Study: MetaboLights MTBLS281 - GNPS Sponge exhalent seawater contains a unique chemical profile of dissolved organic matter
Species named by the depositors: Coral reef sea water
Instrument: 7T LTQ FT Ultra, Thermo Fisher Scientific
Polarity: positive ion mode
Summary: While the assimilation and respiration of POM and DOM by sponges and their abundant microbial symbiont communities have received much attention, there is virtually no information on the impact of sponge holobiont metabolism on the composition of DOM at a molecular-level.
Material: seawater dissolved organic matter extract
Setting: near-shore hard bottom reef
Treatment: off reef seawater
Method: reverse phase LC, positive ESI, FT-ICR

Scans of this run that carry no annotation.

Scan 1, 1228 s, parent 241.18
moz = [166.972,177.127,181.112,187.093,195.081,197.002,199.157,205.144,213.126,222.934,224.131]
intensity = [302,1900,349,555,703,465,1288,1721,747,9999,416]

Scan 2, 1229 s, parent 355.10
moz = [173.065,174.119,191.134,192.123,209.113,210.076,309.174,319.173,327.275,336.161,337.057,337.987]
intensity = [1374,1964,1089,1438,1617,2103,445,662,383,1119,9999,6108]

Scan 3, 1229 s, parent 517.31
moz = [278.929,308.983,329.147,353.279,389.221,390.228,435.289,453.060,453.952,455.172,469.390,471.137,472.974,481.172,482.230,498.176,499.076,500.161]
intensity = [436,648,311,566,1387,338,669,784,794,501,430,1633,1072,1723,368,407,9999,1481]

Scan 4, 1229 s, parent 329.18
moz = [161.115,172.910,187.078,189.220,197.010,201.194,202.192,203.174,213.119,223.067,229.129,237.172,243.115,255.086,269.125,270.305,283.140,284.255,285.262,286.944,293.144,297.165,301.306,308.042,311.007,312.221,329.179]
intensity = [327,305,430,414,341,1005,368,468,507,608,768,381,391,445,958,746,2171,682,679,638,1916,668,1382,391,9999,348,2414]

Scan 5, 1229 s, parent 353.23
moz = [173.188,191.186,209.076,211.049,225.192,227.119,239.261,249.302,265.155,281.181,293.228,295.350,299.260,307.292,308.237,309.241,317.156,321.056,325.125,334.171,335.122,336.145,337.100]
intensity = [952,618,1348,352,366,348,618,376,580,1171,688,358,2746,634,691,445,2367,914,360,1028,9999,630,3637]

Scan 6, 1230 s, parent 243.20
moz = [172.158,173.047,183.087,187.143,197.003,198.213,199.026,200.068,207.134,211.199,215.149,225.087,228.223]
intensity = [416,650,375,489,947,456,514,344,1483,304,839,9999,316]

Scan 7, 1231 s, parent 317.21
moz = [147.147,173.010,188.999,201.038,202.982,204.845,221.140,229.085,233.237,239.273,245.263,253.244,255.158,257.117,259.173,261.124,271.229,273.203,275.149,281.221,285.168,289.096,299.144]
intensity = [377,308,3122,442,330,479,358,313,685,318,313,422,345,934,516,328,2495,380,788,1958,369,876,9999]

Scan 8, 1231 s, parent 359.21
moz = [183.983,213.157,215.134,232.094,233.093,281.131,299.151,301.218,312.055,313.105,314.199,315.241,316.195,323.125,327.185,331.243,340.068,341.102,342.127]
intensity = [315,355,807,1361,965,396,344,404,5859,8837,489,594,374,1080,432,362,3344,9999,889]

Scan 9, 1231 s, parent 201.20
moz = [70.926,72.899,85.091,86.093,108.098,127.041,129.127,129.973,134.849,140.974,143.860,144.997,154.914,157.111,158.142,159.037,159.930,171.137,173.052,174.201,180.069,183.053,184.083]
intensity = [1433,531,1880,879,462,380,812,953,319,1579,478,4399,1343,1078,1794,9999,1611,748,4621,310,384,7831,902]

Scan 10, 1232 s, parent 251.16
moz = [120.899,155.084,163.134,166.977,177.161,181.057,181.989,191.052,193.134,195.029,205.112,206.050,207.166,209.065,214.963,219.152,223.035,233.048]
intensity = [340,737,505,958,389,1471,9999,1362,319,1018,701,402,577,619,979,373,809,6264]

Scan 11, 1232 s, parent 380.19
moz = [157.079,166.984,176.200,195.108,196.164,198.007,208.102,228.059,236.980,247.094,251.983,254.180,257.091,274.324,296.159,299.064,304.895,306.293,309.297,317.078,318.349,320.145,322.254,324.296,326.175,334.106,335.177,336.278,337.080,345.248,348.303,352.328,362.156,363.088,365.393]
intensity = [633,5097,318,799,403,350,846,526,1103,639,1243,1846,333,424,927,436,309,757,308,9999,858,1153,595,800,309,1422,1124,1504,318,516,1022,943,7377,2558,405]

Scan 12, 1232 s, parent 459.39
moz = [229.154,275.123,331.151,332.152,363.160,397.256,399.400,405.108,413.253,414.324,415.233,416.353,423.307,426.965,431.162,441.180,442.163,444.020]
intensity = [386,306,321,945,358,782,394,517,906,980,779,460,2185,568,469,9999,1257,300]

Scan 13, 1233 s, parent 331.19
moz = [227.129,232.942,257.135,267.046,271.125,272.945,277.183,285.146,289.270,295.269,299.068,303.125,313.124,331.185]
intensity = [305,522,577,601,1262,540,442,1608,403,1581,627,826,9999,1861]

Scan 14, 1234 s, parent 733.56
moz = [347.250,362.839,365.155,429.994,472.928,477.287,492.336,497.796,501.284,537.490,545.280,570.537,580.169,581.885,595.275,596.085,597.209,604.579,605.744,608.030,626.035,631.708,635.279,656.621,660.919,670.998,671.500,683.194,687.369,689.191,694.990,697.068,697.901,715.064,715.768,716.594]
intensity = [856,1226,1755,675,964,777,1017,1471,972,2057,1177,1437,558,559,590,616,615,629,2341,609,616,731,617,633,1138,2639,831,876,3325,3020,668,1328,1379,9999,7909,1041]

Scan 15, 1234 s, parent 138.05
moz = [81.903,94.974,95.952,96.940,109.899,111.123,120.128,121.030]
intensity = [748,787,9999,4165,3056,428,1257,3401]

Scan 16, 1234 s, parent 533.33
moz = [207.225,215.219,261.037,319.242,346.177,359.366,397.053,405.196,428.188,430.859,452.301,453.223,459.427,460.263,461.346,470.242,472.920,473.898,484.392,487.389,488.260,489.201,492.103,497.229,498.212,505.203,514.428,515.146,516.112]
intensity = [399,527,453,508,303,421,649,1251,632,359,324,535,612,304,479,1006,345,580,366,1035,954,851,430,3930,510,412,2218,9999,1219]

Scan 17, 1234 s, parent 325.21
moz = [155.038,159.096,191.214,201.167,213.126,217.269,219.066,223.137,233.145,241.098,243.223,251.168,253.104,254.943,259.203,263.132,264.928,267.026,268.117,269.144,271.160,278.990,280.016,280.977,283.136,289.098,292.780,295.077,297.051,307.122,307.975]
intensity = [2610,316,498,332,452,668,315,682,599,394,558,1057,377,302,498,486,594,326,2949,9623,740,1883,400,680,410,1171,518,668,820,9999,1340]

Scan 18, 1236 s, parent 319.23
moz = [216.987,235.120,245.140,255.247,257.170,259.121,273.102,283.161,291.164,301.126,302.013]
intensity = [305,379,567,451,314,400,1958,1207,363,9999,480]

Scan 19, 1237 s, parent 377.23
moz = [231.122,235.087,236.985,248.973,255.082,313.300,315.149,317.153,323.048,330.959,332.375,333.048,341.312,345.086,349.255,358.195,359.097,360.023]
intensity = [309,432,326,346,369,736,354,1581,374,651,353,338,1095,767,656,681,9999,781]

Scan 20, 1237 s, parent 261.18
moz = [97.915,99.905,112.076,114.037,126.021,128.105,133.108,136.907,138.040,140.985,141.962,154.163,161.078,162.073,163.009,168.054,179.148,180.084,181.150,185.097,197.033,198.120,201.031,205.097,214.028,215.080,216.234,217.063,218.156,219.009,225.191,230.978,233.088,243.027,244.040,246.107]
intensity = [1559,435,1011,904,3325,1274,355,481,612,529,917,915,1806,604,1032,972,1096,833,1891,9999,4170,5693,785,509,723,2605,710,659,491,1875,472,399,478,6064,834,489]

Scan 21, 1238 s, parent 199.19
moz = [68.038,69.042,71.985,80.938,82.058,87.075,93.118,94.092,95.992,97.075,98.076,99.933,105.944,107.008,107.960,110.996,120.928,123.960,127.172,129.090,135.099,139.082,139.995,141.169,143.055,153.123,154.088,154.893,157.119,163.094,167.109,171.117,172.118,180.986,182.091,183.913]
intensity = [368,697,818,446,680,399,470,598,503,1475,711,346,401,475,558,757,510,837,629,1981,639,339,1522,818,2331,1136,978,496,4157,1094,989,2948,875,9999,3914,707]

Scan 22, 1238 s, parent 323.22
moz = [121.128,189.182,194.980,209.146,227.199,237.119,245.231,251.161,262.944,277.097,287.156,291.216,295.115,305.153,306.193]
intensity = [313,350,602,339,308,468,399,525,718,1108,1794,626,770,9999,453]

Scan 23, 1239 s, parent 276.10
moz = [113.013,133.930,137.948,147.107,168.115,174.128,178.218,183.955,186.071,189.080,198.060,215.214,217.146,218.964,222.200,230.082,231.069,232.244,233.183,234.081,235.065,244.057,247.058,248.218,257.068,258.106,259.027,261.117]
intensity = [475,356,643,380,617,327,467,330,377,349,705,713,779,351,308,953,1204,1084,402,498,399,998,728,628,1455,9999,1006,876]

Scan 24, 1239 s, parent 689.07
moz = [254.305,261.285,387.283,390.448,433.115,437.223,474.164,480.234,486.384,487.204,496.533,509.078,513.257,544.955,560.279,561.240,583.099,584.302,595.177,598.393,607.923,625.188,628.990,642.651,644.187,644.759,645.418,651.146,652.370,653.169,657.242,669.710,670.219,671.169,672.251,674.106]
intensity = [967,514,617,528,481,497,537,821,689,663,687,710,657,470,834,4912,699,533,1367,614,1114,1728,559,497,1505,832,2905,1360,2514,3669,1020,809,3142,9999,855,3022]

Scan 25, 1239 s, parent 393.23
moz = [195.084,209.200,243.149,265.254,266.162,275.143,309.289,311.133,315.241,319.197,329.207,332.958,335.113,347.061,348.110,349.005,357.194,361.035,375.114,376.254,393.229]
intensity = [467,501,402,820,571,321,314,475,784,704,557,340,381,1634,708,912,2048,749,9999,926,1383]

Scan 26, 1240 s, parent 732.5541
moz = [233.273,267.182,330.367,353.170,420.686,439.832,450.339,465.392,481.069,490.975,511.172,566.078,566.911,571.274,576.303,605.090,607.114,615.776,616.339,625.370,631.998,634.035,647.682,651.081,658.994,670.536,679.532,688.182,689.299,690.679,695.957,697.175,705.238,714.273,714.923,715.746]
intensity = [1640,1610,1269,759,1527,1620,881,1111,799,1061,1344,890,749,1775,2612,1808,732,804,1996,1155,1415,780,2358,1009,2019,1695,1975,2512,1738,1452,3008,1216,1587,9999,3352,1214]

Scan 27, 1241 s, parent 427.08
moz = [225.177,244.215,269.057,291.269,299.222,300.291,333.025,339.152,363.216,364.283,365.215,367.262,369.142,370.887,381.293,382.177,383.265,390.660,391.268,399.179,408.238,409.160,410.160]
intensity = [306,303,1348,305,373,469,407,315,481,349,338,602,377,2600,1597,583,698,489,1075,1018,3183,9999,366]

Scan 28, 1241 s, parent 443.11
moz = [187.228,227.035,237.187,238.232,253.039,255.110,261.107,269.189,279.285,283.048,297.216,298.243,315.202,316.158,325.241,327.378,355.222,369.135,373.201,379.107,381.130,382.038,383.211,385.108,397.091,399.293,407.240,413.365,415.123,424.308,425.165,426.213]
intensity = [435,480,838,333,318,460,679,583,676,346,1415,346,1493,613,357,357,332,390,370,1256,624,377,928,646,1941,802,1321,324,495,3930,9999,797]

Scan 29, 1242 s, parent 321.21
moz = [174.938,217.031,249.267,257.147,261.123,263.275,275.162,285.083,289.069,291.080,293.027,303.104,303.775]
intensity = [375,324,556,501,582,305,2195,1765,365,449,1025,9999,879]

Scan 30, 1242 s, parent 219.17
moz = [173.032,177.029,191.101,201.054,203.147,219.171]
intensity = [354,374,398,1095,9999,3659]
